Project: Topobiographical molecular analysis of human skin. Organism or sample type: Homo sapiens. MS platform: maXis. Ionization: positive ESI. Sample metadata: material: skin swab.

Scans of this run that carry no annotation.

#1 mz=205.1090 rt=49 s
115.054:6 117.057:7 118.064:8 144.080:5 146.060:34 159.091:6 188.071:100 189.074:13

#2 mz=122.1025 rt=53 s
103.055:16 105.070:100 106.074:11 120.080:5

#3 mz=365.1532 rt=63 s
110.071:51 146.059:100 167.065:43 188.074:38 192.125:62 205.098:40 206.045:49 243.098:43 264.980:43 283.992:45 302.190:38 303.075:40 347.346:43

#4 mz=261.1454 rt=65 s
116.049:36 126.091:55 131.052:31 132.080:34 132.102:100 139.082:42 143.076:56 143.118:33 153.007:30 159.094:31 184.140:30 188.074:27 188.130:30 197.011:33 198.115:25 224.991:41 243.131:31 244.114:38 245.092:28 245.225:33

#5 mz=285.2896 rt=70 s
89.058:43 95.087:48 101.062:36 103.077:56 109.101:74 111.081:52 117.091:39 118.093:34 121.105:48 125.097:52 131.110:48 139.114:61 143.138:36 149.129:66 153.164:38 159.139:41 173.155:41 177.156:57 183.114:36 188.177:38 191.183:34 201.185:100 201.962:38 215.202:90 229.216:49 239.152:51 242.215:38 244.097:36

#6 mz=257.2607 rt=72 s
89.062:18 95.086:16 97.080:18 103.076:18 104.077:17 111.084:17 111.116:33 117.091:34 118.095:17 123.118:21 126.041:22 131.105:26 133.086:68 144.081:18 153.127:50 159.137:19 165.167:25 168.149:22 173.151:17 177.111:29 179.921:18 181.159:32 187.166:26 193.187:19 213.925:40 231.068:18 239.149:100 240.145:28

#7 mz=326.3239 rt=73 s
103.073:6 109.099:11 111.115:6 117.090:12 137.006:6 139.113:7 148.065:7 165.159:6 166.083:7 166.165:8 181.096:6 192.184:5 193.162:6 240.874:6 242.992:6 247.241:7 248.039:6 261.885:7 267.271:16 274.198:8 283.269:7 285.278:100 286.282:36 303.290:23 304.287:5 308.907:6 310.124:7

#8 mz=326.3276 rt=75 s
95.080:6 101.061:8 103.082:9 111.115:8 117.086:7 123.119:7 125.097:8 125.134:8 129.102:7 137.129:8 141.975:6 143.112:8 153.169:10 165.159:6 187.177:6 192.180:6 215.213:8 229.214:8 243.230:7 249.120:6 249.253:7 251.000:7 265.250:5 267.272:11 268.277:7 285.279:100 286.282:11 303.287:21

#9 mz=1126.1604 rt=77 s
118.063:12 144.083:6 146.059:22 147.063:16 159.089:6 187.975:9 188.071:100 189.072:16 190.073:7 205.097:52 206.101:11 207.108:7 227.087:7 249.059:6 420.182:7 565.962:4 599.008:6 751.414:9 789.993:6 922.015:68 923.006:6 924.015:9 927.888:6 937.030:6 943.999:4

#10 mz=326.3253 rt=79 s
103.073:8 107.086:7 137.127:14 141.113:7 141.163:8 148.065:8 151.149:7 167.143:7 185.183:8 198.902:8 201.188:6 229.219:12 239.269:7 249.254:5 260.199:8 267.268:21 268.274:8 285.279:100 286.280:37 286.316:7 287.281:6 303.294:29 304.287:7 320.144:7

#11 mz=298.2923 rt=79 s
97.101:11 103.075:8 109.099:6 117.071:6 121.087:7 123.114:13 133.085:7 137.131:5 142.157:6 149.129:7 153.135:10 159.134:7 160.139:8 163.150:8 185.928:7 196.177:6 207.174:6 237.218:6 239.236:17 240.243:12 251.101:7 257.246:100 258.250:46 258.291:7 275.259:35 276.256:6

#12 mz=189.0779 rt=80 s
91.055:19 101.938:5 101.960:4 115.055:41 116.057:12 117.058:26 118.065:44 118.920:5 119.068:7 131.070:5 134.057:5 139.980:4 141.054:4 142.066:19 143.072:23 144.052:5 144.081:46 145.085:4 146.033:5 146.060:100 147.060:4 148.061:4 155.062:4 165.980:4 170.060:14 170.143:6 171.066:5

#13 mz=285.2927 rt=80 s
89.060:33 95.085:53 101.062:43 103.073:49 107.084:42 111.090:27 111.115:47 113.060:30 113.098:25 118.097:33 121.100:100 125.130:25 137.134:27 139.112:51 163.150:54 167.149:72 167.173:32 173.156:27 177.163:32 195.176:27 201.186:57 209.190:29 215.198:53 229.213:38 239.002:29 247.242:57 268.975:34 283.262:30

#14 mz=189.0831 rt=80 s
115.054:11 117.059:12 118.064:18 128.061:5 131.072:4 142.065:12 143.072:10 144.045:4 144.080:17 146.060:100 147.063:5 170.061:11

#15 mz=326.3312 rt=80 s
95.088:5 97.101:4 107.084:4 111.118:4 118.088:4 121.100:4 131.086:4 139.108:4 143.109:5 153.125:5 153.164:4 157.116:5 163.149:5 168.183:5 183.211:5 187.176:6 192.182:5 201.180:4 215.211:5 229.222:5 239.038:4 247.257:4 267.265:12 268.279:5 268.917:4 285.278:100 286.283:13 303.286:12

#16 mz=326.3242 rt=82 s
95.085:10 97.102:5 101.061:5 103.080:5 109.099:8 111.115:10 117.092:10 123.115:5 125.094:9 137.130:7 139.111:5 149.129:5 151.007:4 181.174:5 201.184:6 209.188:5 229.210:5 234.206:5 265.252:6 266.258:5 267.267:22 268.273:12 285.279:100 286.281:28 287.296:5 303.291:32 304.290:14 321.294:5

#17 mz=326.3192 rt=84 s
103.073:9 109.102:7 123.117:7 125.097:8 137.034:7 139.144:8 149.122:10 159.152:7 181.091:8 182.980:9 186.938:7 187.167:7 202.188:7 205.192:7 207.214:9 213.172:9 248.249:8 249.258:14 261.120:8 267.268:21 268.265:7 285.277:100 286.282:45 303.287:20 304.288:12

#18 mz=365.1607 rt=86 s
118.065:100 173.151:64 199.065:56 205.101:56 224.143:49 229.093:49 285.276:41 315.847:51

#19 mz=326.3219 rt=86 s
109.102:7 110.071:6 120.078:7 122.104:7 125.137:6 143.107:6 163.147:7 165.164:7 166.083:7 167.143:7 167.179:12 169.190:7 171.007:7 173.155:7 177.164:7 185.151:11 199.163:6 200.171:7 202.997:6 227.204:6 229.223:7 267.270:15 268.289:8 285.278:100 286.283:26 303.291:26 308.150:6 309.066:7

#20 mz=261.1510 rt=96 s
109.064:15 113.062:13 129.030:17 130.049:47 130.086:15 132.100:100 133.106:14 136.074:13 139.050:15 144.081:14 145.078:13 150.109:14 159.093:21 161.008:13 162.009:15 168.108:14 170.091:17 185.961:13 189.048:17 198.113:39 205.053:16 213.085:13 214.029:14 229.060:13 232.000:17 244.116:66 245.091:18 245.123:25

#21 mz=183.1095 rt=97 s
97.970:19 103.939:28 109.041:25 109.074:28 110.071:100 113.961:47 117.980:25 125.134:25 134.025:37 140.951:25 141.146:29 141.957:44 149.056:27 152.047:28 155.075:27 159.971:89 161.948:27 165.087:39 174.971:25 181.082:27

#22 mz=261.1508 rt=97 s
100.076:33 118.056:33 130.050:28 132.103:89 133.106:31 198.113:100 205.101:30 213.085:34 221.066:31 231.249:30 242.992:30 243.135:30 244.115:63 245.089:31

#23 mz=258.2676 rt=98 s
96.087:32 97.066:34 101.059:55 103.075:29 110.071:32 132.099:37 133.086:77 135.118:35 149.134:24 167.069:42 171.031:32 172.944:31 173.157:31 174.162:31 177.117:27 185.159:39 195.118:31 198.110:56 201.189:31 203.130:32 205.195:31 221.034:31 223.164:31 239.149:73 244.115:100

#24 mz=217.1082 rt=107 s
91.058:9 105.073:8 117.065:8 125.037:7 125.059:7 128.117:8 130.065:19 131.067:8 132.081:9 143.074:10 144.081:100 145.082:17 155.057:8 156.082:9 171.097:6 173.108:17 174.134:7 176.928:8 182.083:7 193.049:7 200.067:8 200.124:7 215.092:8

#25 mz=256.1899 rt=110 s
103.074:7 109.099:12 117.091:7 119.035:8 120.080:8 125.097:8 131.068:8 133.086:61 145.124:12 149.129:17 151.097:11 156.002:7 163.078:9 163.153:7 173.155:7 177.111:23 183.171:7 195.122:14 208.099:9 215.063:9 221.125:7 226.799:7 231.933:10 237.223:8 237.274:8 239.100:7 239.148:100 240.150:19

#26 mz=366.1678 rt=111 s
116.071:88 156.094:85 170.000:88 181.081:73 201.112:77 209.142:73 211.097:65 220.116:77 237.137:73 243.101:73 249.152:88 285.277:50 346.177:100 360.184:92

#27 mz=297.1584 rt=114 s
103.073:7 109.102:7 119.045:7 120.080:12 123.114:6 127.151:6 131.107:7 136.066:10 139.110:7 145.035:6 160.139:6 169.081:7 169.156:7 170.057:6 171.000:7 175.090:7 181.155:7 201.183:7 219.212:6 221.134:7 239.236:7 248.155:6 252.120:6 257.247:100 258.250:25 275.254:23 276.261:9 279.129:6

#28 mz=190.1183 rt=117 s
116.054:6 121.963:7 135.084:8 144.102:100 145.101:10 146.058:6 149.963:10 154.971:5 168.973:7 172.033:6 173.112:6 188.022:6

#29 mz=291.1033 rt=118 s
91.051:7 97.031:7 111.043:8 115.085:8 121.032:9 123.043:81 124.046:15 132.078:8 135.942:9 139.038:100 140.042:8 141.041:8 144.050:8 147.043:22 148.047:9 150.985:9 165.055:66 166.067:8 169.047:8 179.085:9 191.970:8 193.115:8 205.097:8 207.063:19 208.063:10 239.091:8 253.156:8 259.113:8

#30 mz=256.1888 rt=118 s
91.053:8 115.072:7 121.104:10 130.051:21 130.970:8 131.109:9 133.060:7 133.085:28 134.089:9 148.070:9 151.091:7 152.096:7 153.120:7 156.076:7 169.084:8 172.083:7 177.108:12 179.117:5 183.103:7 195.119:17 201.192:7 208.099:6 231.927:7 237.262:7 239.148:100 240.151:24 241.118:9

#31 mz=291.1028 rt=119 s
91.056:7 111.041:7 121.082:8 123.044:88 124.048:10 125.025:7 139.039:100 140.041:14 146.069:7 147.042:26 154.061:7 159.044:7 161.061:7 163.037:7 163.086:7 165.054:26 169.055:11 191.893:7 204.007:7 207.067:8 208.063:7 220.009:7 228.058:7 244.883:7 251.139:7 262.043:9 273.078:10 277.169:7

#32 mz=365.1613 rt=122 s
104.069:57 110.065:57 136.077:57 168.098:63 187.147:63 194.092:60 201.089:100 209.872:63 217.117:40 237.915:60 249.067:54 254.081:63 274.035:46 299.204:57 315.702:54 328.155:54 349.198:57

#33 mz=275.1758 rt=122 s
101.072:18 102.057:6 111.080:100 112.081:7 128.107:36 129.064:50 130.050:49 131.052:15 132.080:7 144.078:13 147.076:85 158.095:6 159.093:7 168.077:6 170.063:6 173.048:8 202.089:21 212.129:6 212.151:7 216.140:6 217.026:6 235.050:6 239.138:20 240.066:6 240.124:16 243.101:6 257.149:60 258.156:15

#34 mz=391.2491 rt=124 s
106.052:31 129.102:67 141.099:35 157.095:26 173.136:26 180.076:26 185.090:26 185.166:100 190.149:27 205.119:40 213.162:75 214.161:38 225.105:29 226.120:26 291.150:29 314.111:27 326.662:30 344.195:27 355.816:27 381.195:30 381.674:29 385.227:35 385.888:33 388.204:25 388.709:30 389.207:31

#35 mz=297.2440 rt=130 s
133.086:57 149.117:14 177.112:28 195.122:10 221.137:6 239.149:8 257.248:8 283.176:100

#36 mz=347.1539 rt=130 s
99.046:4 110.035:5 115.083:4 125.058:17 126.064:5 133.058:5 139.039:11 153.055:12 154.063:10 165.077:4 170.052:5 176.094:4 184.076:4 185.081:100 186.084:6 186.128:5 189.126:4 193.050:8 194.045:5 195.090:5 197.081:4 236.069:6 284.066:5 292.114:7 299.132:5 327.086:6 327.849:6 345.165:4

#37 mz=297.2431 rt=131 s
117.092:4 131.106:4 133.086:70 149.116:18 177.112:29 195.124:7 239.149:11 257.246:9 283.175:100

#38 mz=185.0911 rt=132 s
111.043:12 117.980:7 121.069:7 121.100:12 123.081:11 125.060:12 125.974:8 126.059:6 126.095:9 127.081:9 138.031:7 139.036:22 139.959:8 142.064:8 142.959:7 148.087:7 149.095:8 153.054:100 154.060:32 155.062:17 156.064:7 163.109:7 165.088:10 167.107:11 169.053:7 171.060:7 181.948:8 183.093:7

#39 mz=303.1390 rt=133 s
94.044:7 121.067:7 122.035:20 123.079:6 137.059:100 138.062:20 143.066:6 143.117:14 144.083:6 151.037:10 152.066:8 153.068:6 155.126:8 159.081:6 171.111:7 177.109:10 179.026:6 193.129:7 195.121:7 216.075:7 223.072:6 238.154:7 241.080:6 242.088:7 273.113:11 276.167:6 284.181:12 285.184:12

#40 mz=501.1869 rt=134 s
116.071:84 137.059:56 146.057:72 161.089:72 182.085:78 217.081:53 243.132:72 244.271:75 261.142:75 262.152:63 268.109:59 273.159:69 280.056:59 302.024:66 302.131:69 322.154:84 332.100:59 346.214:66 353.154:53 369.109:100 386.212:81 423.670:75 434.186:66 445.955:94 451.244:66 451.734:59 484.739:63 492.756:72

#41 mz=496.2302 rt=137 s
110.070:9 110.978:10 115.041:11 125.059:26 130.055:9 133.053:9 138.923:8 153.057:20 154.062:22 163.060:9 182.054:14 185.080:100 186.082:28 197.077:18 209.079:18 227.093:29 230.126:9 241.073:14 263.086:18 269.129:11 281.102:29 299.115:9 311.108:11 317.120:14 342.127:11 389.701:10 479.722:9 485.255:9

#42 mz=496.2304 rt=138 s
111.066:9 115.039:13 123.083:8 125.061:19 133.050:16 145.044:9 153.055:25 154.063:36 170.056:16 185.080:100 186.087:13 201.126:9 209.080:35 227.091:18 228.094:11 235.105:9 240.079:9 281.104:31 282.108:9 311.111:10 317.119:18 318.135:13 329.052:8 338.174:10 347.132:21 348.140:11 452.723:9 491.230:9

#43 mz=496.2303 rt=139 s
115.039:8 125.060:8 133.049:10 150.074:5 153.054:15 154.061:7 156.082:6 166.060:5 185.082:100 186.083:10 194.060:6 197.081:5 209.081:32 210.081:11 227.092:29 228.096:9 252.133:5 257.103:5 281.102:25 281.145:4 299.111:16 317.124:17 318.130:10 329.127:5 347.132:10 348.143:6 391.702:4 493.255:5

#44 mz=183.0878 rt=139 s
95.014:31 95.086:35 100.990:68 104.033:32 110.036:37 111.045:35 112.028:43 113.032:49 116.970:35 121.032:40 123.081:31 125.061:29 138.033:23 139.039:100 140.053:35 141.958:43 142.983:29 145.018:34 153.054:25 154.059:29 163.029:29 163.077:42 163.856:31 170.053:22 181.083:89

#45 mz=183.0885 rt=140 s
100.990:40 104.034:96 107.082:43 110.038:40 113.057:81 116.034:45 118.997:32 120.043:53 123.084:43 125.983:36 135.051:49 137.062:41 137.090:40 139.062:55 139.105:47 139.960:38 141.958:100 142.034:38 143.959:34 153.054:41 155.062:43 159.972:75 161.066:49 164.072:40 167.030:41 176.080:43 181.050:70 181.086:81

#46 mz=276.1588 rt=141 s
102.053:7 111.079:16 127.059:9 128.065:6 129.018:8 130.050:22 131.056:7 135.118:7 148.060:100 148.111:7 159.094:7 160.094:7 181.032:8 188.065:6 195.916:7 202.084:12 203.089:6 205.119:7 211.983:7 212.129:18 213.108:7 213.137:7 216.122:7 222.120:6 230.959:7 258.133:39 259.138:15 263.090:7

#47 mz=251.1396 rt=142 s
120.079:27 121.063:100 132.078:27 135.116:46 138.093:32 139.095:31 145.025:32 177.051:31 178.059:27 189.040:27 195.093:30 204.089:35 213.076:37 231.026:39 233.163:27 234.146:31 249.121:27

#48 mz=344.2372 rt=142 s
133.086:47 134.087:5 163.074:25 177.112:42 178.115:4 195.121:5 201.121:4 221.138:10 239.145:7 266.162:5 283.176:7 327.203:100 328.206:17 329.205:5 342.164:4

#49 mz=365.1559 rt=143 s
91.055:64 110.972:70 120.082:58 129.102:58 130.082:58 132.080:73 134.039:70 136.075:55 159.117:58 171.111:94 205.096:58 217.114:97 221.025:58 221.132:64 227.177:58 235.119:100 240.140:67 249.113:42 295.164:64 319.178:48 326.943:58 342.101:58 345.016:64 349.206:58 354.655:64 361.154:79 362.210:64 363.171:100

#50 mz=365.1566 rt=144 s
117.056:54 119.091:54 120.079:56 129.101:100 130.125:54 154.084:59 157.119:51 159.014:56 159.092:68 169.132:49 171.148:90 173.129:85 187.150:49 193.055:59 201.067:61 227.102:51 235.113:81 243.097:71 247.088:56 262.081:61 297.672:56 300.702:51 328.213:73 342.660:66 345.204:68 347.221:56 349.172:51 351.138:98

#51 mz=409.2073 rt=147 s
91.058:24 103.055:18 105.071:18 119.050:17 125.041:18 125.072:19 130.082:18 139.038:18 151.102:24 169.101:32 169.133:23 181.059:20 187.108:57 197.131:18 198.048:23 211.052:21 215.101:100 216.107:30 261.118:25 275.992:18 278.155:19 294.180:30 302.679:96 303.175:37 350.146:19 378.178:18 400.919:23 407.189:52
